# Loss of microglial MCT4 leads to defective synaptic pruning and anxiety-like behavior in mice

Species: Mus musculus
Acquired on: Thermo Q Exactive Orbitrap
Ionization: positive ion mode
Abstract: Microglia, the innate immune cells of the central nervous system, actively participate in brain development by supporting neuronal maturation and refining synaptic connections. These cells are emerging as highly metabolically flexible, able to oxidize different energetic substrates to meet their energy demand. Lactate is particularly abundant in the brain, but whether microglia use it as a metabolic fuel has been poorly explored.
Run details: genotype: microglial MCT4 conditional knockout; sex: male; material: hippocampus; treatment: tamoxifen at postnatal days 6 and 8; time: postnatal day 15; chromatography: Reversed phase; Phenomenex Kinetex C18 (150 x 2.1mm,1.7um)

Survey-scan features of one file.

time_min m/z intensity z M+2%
2.02 81.617 2.0e4 - -
2.02 84.731 1.2e4 - -
2.02 566.346 1.0e4 - -
2.02 726.538 7.8e3 - -
2.02 226.952 7.2e3 - -
2.02 472.342 5.9e3 - -
2.02 885.547 5.1e3 - -
2.02 775.604 5.1e3 - -
2.02 719.542 5.1e3 - -
2.02 748.614 4.8e3 - -
2.02 806.647 4.1e3 - -
2.02 526.378 3.9e3 - -
2.02 86.950 3.5e3 - -
2.02 857.584 3.2e3 - -
2.02 796.620 3.1e3 - -
2.02 87.622 3.1e3 - -
2.02 89.840 2.8e3 - -
2.02 81.393 2.7e3 - -
2.02 648.424 2.6e3 - -
2.02 92.843 2.5e3 - -
2.03 496.340 4.3e5 1 5
2.03 90.065 2.0e4 - -
2.03 798.541 1.7e4 - -
2.03 518.321 1.4e4 - -
2.03 760.513 1.3e4 1 -
2.03 217.105 1.3e4 - -
2.03 296.147 1.2e4 - -
2.03 242.926 1.1e4 - -
2.03 858.601 9.3e3 1 -
2.03 304.300 7.7e3 - -
2.03 398.327 7.1e3 - -
2.03 256.152 6.0e3 - -
2.03 233.079 5.5e3 - -
2.03 87.510 5.4e3 - -
2.03 92.732 5.4e3 - -
2.03 844.527 5.3e3 - -
2.03 840.640 5.2e3 - -
2.03 440.314 4.8e3 - -
2.03 92.619 3.3e3 - -
2.03 813.684 3.0e3 - -
2.03 328.249 3.0e3 - -
2.04 206.067 6.3e4 - -
2.04 74.071 4.6e4 - -
2.04 122.925 1.7e4 - -
2.04 173.079 1.1e4 - -
2.04 258.899 9.8e3 - -
2.04 189.053 6.0e3 - -
2.04 132.003 5.7e3 - -
2.04 403.237 4.3e3 - -
2.04 152.047 3.6e3 - -
2.04 399.358 2.7e3 - -
2.06 862.632 3.4e3 - -
2.07 84.619 4.3e4 - -
2.07 289.216 2.9e4 1 -
2.07 87.399 9.5e3 - -
2.07 878.570 7.2e3 1 -
2.07 401.342 6.6e3 - -
2.07 258.279 3.9e3 - -
2.07 727.545 2.9e3 - -
2.07 882.523 2.5e3 - -
2.07 789.524 2.3e3 - -
2.07 341.251 2.3e3 - -
2.07 158.154 9.4e4 - -
2.07 267.174 2.4e4 - -
2.07 754.567 4.1e3 - -
2.07 795.609 2.6e3 - -
2.08 415.212 1.2e5 1 -
2.08 432.238 3.9e4 - -
2.08 812.523 3.0e4 1 -
2.08 135.081 6.7e3 - -
2.08 602.273 6.2e3 1 -
2.08 400.272 3.5e3 - -
2.09 252.232 7.2e3 - -
2.10 172.170 1.0e4 - -
2.10 420.283 2.7e3 - -
2.11 89.507 2.3e4 - -
2.11 343.267 6.9e3 - -
2.11 314.269 4.0e3 - -
2.11 424.778 3.9e3 - -
2.11 97.991 3.6e3 - -
2.11 433.725 3.1e3 2 -
2.11 143.061 3.0e3 - -
2.12 260.168 8.5e3 - -
2.12 342.337 7.3e3 - -
2.13 343.296 1.0e4 1 -
2.13 268.227 6.0e3 - -
2.13 374.319 5.1e3 - -
2.13 87.510 2.4e3 - -
2.13 814.534 8.0e3 1 -
2.13 364.358 7.7e3 1 -
2.13 278.248 7.5e3 - -
2.14 113.071 3.6e4 - -
2.14 81.045 2.5e4 - -
2.14 217.162 3.6e3 - -
2.15 227.064 4.0e4 - -
2.15 89.729 5.0e3 - -
2.16 197.165 7.7e3 - -
2.16 90.177 3.6e3 - -
2.16 760.528 3.2e3 - -
2.17 83.058 1.3e4 - -
